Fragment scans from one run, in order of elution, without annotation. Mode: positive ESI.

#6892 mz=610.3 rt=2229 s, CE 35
mz	int
174.1	3
192.2	2
195.1	18
196.2	2
224.2	3
236.1	9
336.2	2
337.3	2
365.2	13
366.2	6
368.2	11
369.2	2
397.2	100
398.3	25
434.2	3
436.1	11
437.1	3
448.2	94
449.3	25
577.3	22
578.2	11
592.3	3

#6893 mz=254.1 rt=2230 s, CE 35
mz	int
103.2	3
129.1	10
151.1	100
152.1	10
169.3	2
179.2	2
185.1	2
197.2	3
225.1	10
238.2	15
239.2	3

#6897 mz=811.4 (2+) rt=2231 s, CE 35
mz	int
308.2	4
665.7	8
666.5	16
679.8	32
680.5	54
722.7	19
723.4	4
727.7	5
736.5	100
737.5	23
788.1	16
789.0	6
793.2	9
793.9	3
994.4	4
1065.4	9
1066.4	6
1164.5	17
1165.5	15
1166.5	6
1221.5	10
1222.5	8

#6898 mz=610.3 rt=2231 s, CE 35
mz	int
174.2	3
192.1	3
195.1	17
224.1	3
236.2	10
336.2	2
348.2	2
365.2	15
366.2	5
368.1	13
369.3	2
380.3	3
397.2	100
398.2	25
434.1	3
436.1	12
448.2	99
449.2	22
577.2	26
578.3	9
591.2	2
592.3	3

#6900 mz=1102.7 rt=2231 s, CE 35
mz	int
339.3	8
372.1	5
485.2	22
486.2	26
487.3	7
504.2	7
505.2	5
607.3	12
608.3	11
647.2	31
648.2	29
665.2	100
666.3	91
746.3	5
892.5	12
893.4	6
971.5	8
989.4	6
1044.0	21
1044.6	12
1083.7	12
1084.6	35

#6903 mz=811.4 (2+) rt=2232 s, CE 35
mz	int
308.2	3
665.8	9
666.4	16
679.7	34
680.5	51
722.6	20
723.5	3
728.1	5
736.6	100
737.4	21
788.1	15
788.9	5
793.6	7
994.3	5
995.4	3
1065.4	8
1066.4	7
1164.4	19
1165.4	17
1166.5	4
1221.5	9
1222.5	9

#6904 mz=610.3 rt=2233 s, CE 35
mz	int
174.2	4
192.2	2
195.1	17
224.1	3
236.1	11
336.2	2
365.2	14
366.2	6
368.2	11
369.3	2
397.2	99
398.2	23
434.2	3
436.2	12
437.2	2
448.2	100
449.2	22
577.2	25
578.2	9
591.2	3
592.2	2

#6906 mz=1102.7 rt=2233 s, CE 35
mz	int
339.1	7
485.2	16
486.2	15
487.3	6
515.3	5
599.3	7
607.3	10
608.3	7
647.2	19
648.3	26
665.2	73
666.2	100
835.2	5
892.4	8
893.3	6
971.1	5
989.4	6
1043.7	13
1044.5	26
1074.4	5
1084.1	11
1084.7	25

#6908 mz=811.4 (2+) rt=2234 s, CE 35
mz	int
308.3	4
665.8	12
666.5	13
679.8	35
680.5	37
722.6	18
723.5	4
727.6	5
736.5	100
737.4	15
787.8	8
788.5	9
793.0	7
794.0	4
994.3	5
1065.4	9
1066.5	6
1164.5	19
1165.5	14
1166.5	4
1221.5	9
1222.5	6

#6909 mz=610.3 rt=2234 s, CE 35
mz	int
174.3	3
195.2	19
224.1	2
236.1	9
336.1	3
365.2	14
366.3	5
368.2	12
369.2	2
397.2	96
398.2	23
434.2	3
436.2	13
437.2	3
448.2	100
449.2	23
577.3	24
578.2	9
592.2	3

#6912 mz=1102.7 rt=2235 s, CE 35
mz	int
339.1	11
391.3	8
485.2	22
486.2	25
504.3	6
505.2	7
536.4	4
607.2	11
608.2	13
647.2	27
648.3	34
665.2	86
666.2	100
834.6	6
835.4	7
891.3	4
892.5	9
893.4	6
971.3	6
989.4	7
1044.4	32
1084.5	47

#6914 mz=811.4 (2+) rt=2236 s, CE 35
mz	int
666.0	20
666.9	7
679.8	38
680.5	40
722.4	6
723.0	11
727.6	6
728.4	3
736.6	100
737.5	17
787.7	6
788.5	13
793.6	9
994.4	5
995.4	3
1065.4	9
1066.4	6
1164.4	19
1165.4	18
1221.4	8
1222.5	7
1223.5	4

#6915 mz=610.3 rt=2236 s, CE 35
mz	int
174.1	4
195.1	18
224.2	2
236.2	9
336.2	2
348.2	3
365.2	15
366.2	5
368.2	12
369.1	3
397.2	99
398.2	25
434.2	3
436.1	11
437.2	3
448.2	100
449.2	23
577.2	22
578.2	8
591.2	2
592.2	3

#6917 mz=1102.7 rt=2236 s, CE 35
mz	int
339.0	5
372.2	4
485.3	12
486.2	16
487.3	6
607.3	8
608.3	7
647.2	10
648.3	25
665.2	80
666.2	100
857.3	4
860.2	4
875.0	4
876.4	5
891.5	5
892.4	9
893.4	8
989.6	8
1044.2	29
1083.4	4
1084.6	33

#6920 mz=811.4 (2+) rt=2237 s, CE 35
mz	int
665.7	10
666.5	15
671.5	4
679.7	34
680.4	39
722.6	20
727.5	4
736.6	100
737.4	14
788.1	15
789.0	3
793.2	7
794.0	4
994.4	5
995.5	4
1065.4	9
1066.4	6
1164.4	21
1165.5	15
1166.5	4
1221.4	8
1222.5	9

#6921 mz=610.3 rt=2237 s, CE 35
mz	int
174.1	3
195.2	18
224.2	3
236.1	10
336.4	2
365.1	12
366.3	5
368.2	12
397.2	94
398.2	24
434.2	3
436.1	12
437.1	2
448.2	100
449.2	22
577.2	25
578.3	10
591.2	3
592.2	3

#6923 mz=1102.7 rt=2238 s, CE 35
mz	int
339.1	7
372.2	4
485.2	18
486.2	25
487.3	5
504.2	5
514.2	6
607.2	8
608.3	10
647.2	24
648.2	24
665.3	100
666.3	74
746.3	6
892.4	8
893.3	6
971.4	6
989.5	8
1043.3	9
1044.3	22
1083.7	17
1084.6	27

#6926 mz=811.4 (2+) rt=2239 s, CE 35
mz	int
308.3	3
666.4	25
671.3	3
679.7	35
680.5	50
722.6	19
723.4	3
727.6	7
736.5	100
737.4	20
788.1	16
788.9	5
793.1	7
793.9	5
994.4	5
1065.4	9
1066.4	7
1164.5	23
1165.4	16
1166.4	5
1221.5	11
1222.5	8

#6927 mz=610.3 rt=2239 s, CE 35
mz	int
174.1	3
195.1	18
224.2	3
236.2	9
336.2	2
348.4	2
365.2	14
366.2	5
368.2	13
369.2	3
397.2	100
398.3	20
404.2	2
434.3	2
436.2	13
437.1	3
448.2	96
449.2	22
577.2	22
578.2	8
591.3	2
592.2	3

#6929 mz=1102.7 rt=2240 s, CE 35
mz	int
339.2	8
485.4	20
486.3	22
487.1	6
505.2	5
514.2	5
515.2	4
536.0	6
607.3	8
608.2	9
632.4	4
633.4	6
647.3	22
648.3	24
665.3	83
666.3	100
892.3	8
893.4	9
989.4	5
1044.5	23
1083.7	10
1084.6	37

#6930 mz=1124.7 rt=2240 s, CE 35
mz	int
863.4	4
864.5	4
949.6	3
994.5	6
995.5	9
1037.5	3
1038.5	7
1062.6	3
1065.7	84
1066.6	100
1067.6	8
1095.6	3
1096.6	3
1105.6	18
1106.6	29

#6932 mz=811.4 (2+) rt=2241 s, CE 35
mz	int
666.2	24
666.9	5
680.1	59
681.0	13
722.3	6
723.0	13
727.6	4
736.6	100
737.5	18
788.0	13
788.8	5
793.2	7
793.9	5
994.4	6
1065.5	7
1066.5	8
1164.5	17
1165.4	15
1166.6	6
1221.5	6
1222.5	9
1223.5	4

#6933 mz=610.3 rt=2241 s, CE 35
mz	int
174.2	3
195.2	19
224.3	4
236.2	10
336.2	2
348.3	2
365.2	14
366.2	5
368.2	12
369.3	3
380.2	2
397.2	100
398.2	21
404.4	2
434.2	3
436.1	14
437.2	2
448.2	98
449.2	22
577.2	24
578.3	8
592.3	3

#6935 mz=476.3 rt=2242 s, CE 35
mz	int
335.2	100
458.1	3

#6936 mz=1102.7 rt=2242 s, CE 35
mz	int
339.2	6
340.2	5
391.2	4
485.3	19
486.2	20
487.2	7
504.2	4
505.3	4
607.2	12
608.3	6
647.2	19
648.2	25
665.3	81
666.3	100
874.4	4
892.2	12
893.4	7
989.5	5
1043.7	6
1044.4	29
1074.5	5
1084.6	32

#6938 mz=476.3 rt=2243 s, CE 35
mz	int
335.3	100
458.3	3

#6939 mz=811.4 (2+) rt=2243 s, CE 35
mz	int
308.2	4
666.1	19
666.9	5
680.0	65
681.0	14
722.6	20
723.4	5
728.1	8
736.5	100
737.4	20
788.1	18
789.0	3
793.2	9
794.0	5
994.4	6
1065.4	8
1066.5	5
1164.4	17
1165.5	13
1166.6	4
1221.5	9
1222.4	7

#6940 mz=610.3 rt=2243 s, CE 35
mz	int
174.1	3
192.1	3
195.2	18
224.2	3
236.2	9
336.2	3
365.2	15
366.2	5
368.2	12
369.3	3
397.2	92
398.3	24
413.2	2
434.3	3
436.1	12
448.2	100
449.2	20
577.2	24
578.2	8
591.3	2
592.3	4

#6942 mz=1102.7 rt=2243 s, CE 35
mz	int
339.2	9
485.3	15
486.2	18
487.2	7
504.2	7
505.2	7
607.2	10
608.3	10
638.3	3
647.3	22
648.2	20
665.1	60
666.3	100
874.7	3
892.0	11
893.2	8
971.3	4
989.4	6
1043.8	9
1044.5	20
1083.7	6
1084.4	34

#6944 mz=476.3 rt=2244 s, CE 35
mz	int
335.2	100
458.2	3

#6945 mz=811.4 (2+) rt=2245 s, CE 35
mz	int
666.1	23
666.8	5
680.0	72
680.9	16
722.3	7
723.0	12
727.6	6
728.5	3
736.6	100
737.4	24
788.0	16
788.8	3
793.2	7
794.1	6
994.4	5
1065.4	10
1066.5	8
1164.5	18
1165.5	15
1166.5	4
1221.4	9
1222.5	10

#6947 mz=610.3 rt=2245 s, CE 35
mz	int
174.2	3
192.1	2
195.1	16
196.2	2
224.2	3
236.2	8
365.3	14
366.4	5
368.2	10
369.1	2
380.2	2
397.2	88
398.2	25
434.2	3
436.1	12
437.2	3
448.2	100
449.3	21
577.2	21
578.2	8
591.2	2
592.3	2

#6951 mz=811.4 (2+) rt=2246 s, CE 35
mz	int
308.3	3
666.1	21
666.9	4
679.8	26
680.5	44
681.5	3
722.7	16
727.4	3
728.1	8
736.6	100
737.4	16
788.1	13
793.5	8
994.4	5
995.4	4
1065.5	6
1066.4	7
1164.5	18
1165.5	15
1166.5	5
1221.5	9
1222.5	9

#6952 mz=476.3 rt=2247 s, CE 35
mz	int
335.2	100
458.1	4

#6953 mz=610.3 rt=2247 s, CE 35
mz	int
174.2	3
195.1	17
224.1	3
236.1	9
348.3	2
365.2	14
366.1	5
368.2	10
369.2	3
397.2	100
398.2	23
404.2	2
413.3	2
434.1	2
436.1	14
437.2	3
448.1	98
449.2	22
577.2	25
578.2	8
591.3	3
592.2	2

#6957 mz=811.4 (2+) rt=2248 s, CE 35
mz	int
308.2	3
666.1	26
666.9	4
680.0	74
680.9	12
722.6	17
723.4	6
728.0	5
736.6	100
737.5	18
787.9	10
788.6	9
793.1	7
793.9	5
994.4	4
1065.4	9
1066.4	7
1164.4	21
1165.4	16
1166.4	4
1221.5	12
1222.5	8

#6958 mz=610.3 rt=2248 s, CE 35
mz	int
174.2	4
192.3	2
195.1	19
224.3	3
236.2	9
336.2	2
348.2	2
365.3	15
366.2	5
368.2	10
369.2	2
397.2	100
398.3	25
404.1	2
434.2	2
436.2	12
448.2	100
449.1	24
577.2	22
578.2	9
591.3	4
592.2	3

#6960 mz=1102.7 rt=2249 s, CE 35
mz	int
339.2	10
340.3	4
391.3	4
485.2	19
486.3	20
487.2	7
505.2	6
514.3	4
607.1	10
608.2	7
633.3	4
647.2	24
648.2	29
665.2	85
666.3	100
892.3	11
893.3	7
971.4	6
1043.8	11
1044.5	21
1083.5	7
1084.6	33

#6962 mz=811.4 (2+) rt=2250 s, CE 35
mz	int
308.1	3
666.0	27
666.9	5
680.0	64
681.0	15
722.3	8
723.1	12
727.7	6
728.4	4
736.5	100
737.4	20
788.0	18
788.9	6
793.5	5
994.4	5
1065.4	9
1066.4	6
1164.4	22
1165.5	13
1166.5	3
1221.4	11
1222.5	10

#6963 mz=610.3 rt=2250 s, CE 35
mz	int
174.2	3
192.2	2
195.1	15
224.2	3
236.1	9
336.1	2
348.3	2
365.2	14
366.2	4
368.2	12
380.3	2
397.2	94
398.2	22
434.2	3
436.1	13
437.2	3
448.2	100
449.2	23
577.2	23
578.3	8
591.2	2
592.3	3

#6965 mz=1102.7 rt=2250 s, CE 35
mz	int
339.2	10
391.2	6
485.3	20
486.2	20
487.3	6
504.0	5
537.3	6
607.3	14
608.3	8
632.3	5
647.3	32
648.2	28
665.2	85
666.3	100
746.2	5
892.4	11
893.4	6
970.8	5
989.4	6
1044.3	18
1083.7	11
1084.6	41

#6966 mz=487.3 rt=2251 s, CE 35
mz	int
149.2	12
158.2	14
171.3	20
230.8	22
233.1	12
325.3	24
343.1	17
349.5	10
357.4	17
359.9	23
375.0	30
395.4	16
405.6	10
409.3	16
430.3	32
431.1	12
433.1	29
450.8	13
457.7	20
459.6	35
468.6	27
469.3	100

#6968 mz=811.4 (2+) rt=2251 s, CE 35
mz	int
308.2	3
666.1	24
666.9	4
679.8	33
680.5	53
722.6	21
723.5	3
727.8	8
736.6	100
737.4	26
788.1	16
788.9	4
793.6	6
994.4	4
1065.4	9
1066.5	9
1164.4	21
1165.5	17
1166.5	6
1221.4	9
1222.5	9
1223.5	4

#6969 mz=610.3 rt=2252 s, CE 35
mz	int
174.3	3
192.1	3
195.1	18
224.3	3
236.3	9
336.2	2
365.2	14
366.3	5
368.2	12
369.3	2
397.2	94
398.3	25
404.3	2
434.2	3
436.2	10
437.1	2
448.2	100
449.2	24
577.2	22
578.3	8
591.4	3
592.3	3

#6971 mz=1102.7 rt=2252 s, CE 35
mz	int
339.2	12
391.2	6
485.3	20
486.3	19
487.3	7
504.2	6
505.3	5
607.3	8
608.4	16
647.3	30
648.4	25
665.2	86
666.2	100
834.4	6
892.2	9
893.6	5
971.4	5
989.4	6
1043.8	6
1044.4	20
1083.7	14
1084.6	38

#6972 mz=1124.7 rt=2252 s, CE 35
mz	int
864.4	4
949.5	2
994.5	3
995.5	8
1038.6	6
1062.7	2
1065.6	29
1066.6	100
1067.7	8
1096.6	3
1105.8	8
1106.6	24
1107.6	2

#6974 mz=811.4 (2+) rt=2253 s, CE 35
mz	int
666.0	24
666.9	4
680.1	62
680.8	10
681.4	3
722.6	18
723.6	4
727.7	6
736.5	100
737.4	19
788.1	15
788.9	4
793.1	8
793.9	4
994.4	4
1065.4	8
1066.4	6
1164.4	19
1165.4	15
1166.5	4
1221.4	11
1222.4	8

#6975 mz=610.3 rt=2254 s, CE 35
mz	int
174.1	4
192.1	2
195.1	17
224.1	3
236.2	9
365.2	15
366.2	6
368.2	12
369.2	2
380.2	2
397.2	97
398.2	23
413.2	3
434.3	3
436.1	13
437.1	3
448.1	100
449.2	22
577.2	24
578.3	8
591.3	2
592.2	3

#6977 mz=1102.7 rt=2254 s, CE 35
mz	int
339.2	6
485.3	20
486.2	19
487.2	7
504.3	5
505.2	6
536.5	4
607.3	10
608.3	8
647.2	24
648.3	28
665.2	78
666.2	100
835.2	4
892.3	10
893.3	8
971.2	9
989.4	4
1043.5	5
1044.4	24
1083.6	16
1084.6	31

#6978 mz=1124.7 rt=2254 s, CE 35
mz	int
863.5	3
864.4	3
949.5	2
994.5	6
995.5	7
1037.7	4
1038.6	6
1065.5	68
1066.5	100
1067.5	6
1095.6	2
1096.6	4
1105.6	14
1106.6	27
1107.5	2

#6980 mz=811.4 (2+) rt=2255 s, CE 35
mz	int
308.2	3
666.1	23
666.9	4
680.0	68
680.9	10
722.6	16
723.4	3
727.7	6
736.5	100
737.4	20
788.1	17
788.8	3
793.2	6
794.0	4
994.4	6
1065.3	10
1066.4	6
1164.4	21
1165.4	15
1166.4	4
1221.4	10
1222.5	9

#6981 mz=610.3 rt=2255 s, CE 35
mz	int
174.1	4
192.2	3
195.1	19
224.3	3
236.2	11
336.3	2
348.3	2
365.2	14
366.3	5
368.2	11
369.3	2
397.2	98
398.2	24
434.3	3
436.2	13
437.2	3
448.2	100
449.3	22
577.2	25
578.3	10
591.3	2
592.3	3

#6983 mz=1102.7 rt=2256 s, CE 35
mz	int
339.2	10
372.4	5
485.3	19
486.2	22
487.2	7
504.1	7
607.2	16
608.4	6
632.4	4
647.3	28
648.4	21
665.2	100
666.3	90
746.3	4
891.4	4
892.4	10
893.4	6
971.5	6
1043.5	6
1044.5	21
1083.7	17
1084.5	33

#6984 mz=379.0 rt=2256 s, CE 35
mz	int
310.0	83
311.0	100

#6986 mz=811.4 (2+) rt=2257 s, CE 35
mz	int
308.3	4
665.8	12
666.5	14
679.8	37
680.5	40
722.6	18
723.4	5
727.7	5
736.6	100
737.5	17
788.1	14
789.0	3
793.2	7
793.8	4
994.3	5
1065.4	9
1066.4	5
1164.4	21
1165.5	14
1166.5	5
1221.5	11
1222.5	8

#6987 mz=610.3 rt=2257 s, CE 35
mz	int
174.2	3
192.1	2
195.2	16
224.2	3
236.2	8
336.2	2
365.2	13
366.3	5
368.2	12
369.2	3
397.2	100
398.2	22
404.1	2
413.3	2
436.2	11
437.2	3
448.2	99
449.3	24
577.2	26
578.3	9
591.3	2
592.3	3

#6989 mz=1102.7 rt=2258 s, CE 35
mz	int
339.2	9
391.2	4
485.3	24
486.2	22
487.2	8
536.2	4
607.2	7
608.1	11
647.3	28
648.3	19
665.2	100
666.3	91
745.1	4
875.4	5
892.3	7
893.4	6
971.3	8
989.5	5
1043.6	6
1044.4	17
1083.5	10
1084.6	32

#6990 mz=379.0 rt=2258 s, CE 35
mz	int
309.9	94
310.9	100

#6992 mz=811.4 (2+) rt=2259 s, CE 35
mz	int
666.2	35
671.6	5
680.1	100
681.0	16
722.7	22
727.7	11
736.3	61
736.9	97
737.9	7
787.7	12
788.5	16
793.2	7
794.0	9
994.3	7
1065.4	10
1066.4	14
1164.4	26
1165.4	27
1166.4	8
1221.5	16
1222.5	16
1223.5	6

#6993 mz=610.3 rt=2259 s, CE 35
mz	int
174.1	4
195.2	19
196.2	2
224.1	4
236.2	10
336.1	3
348.1	3
365.2	15
366.2	5
368.2	11
369.2	3
397.2	100
398.2	26
434.3	3
436.1	14
437.3	3
448.2	100
449.2	24
577.2	23
578.3	9
591.3	2
592.2	3

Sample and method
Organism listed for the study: Spinacia oleracea
MS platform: LTQ-FT (Thermo Fisher Scientific)
Run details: organism: Spinacia oleracea; treatment: UV cut film; cultivar: Kurohaminstarland; tissue: leaf
Repository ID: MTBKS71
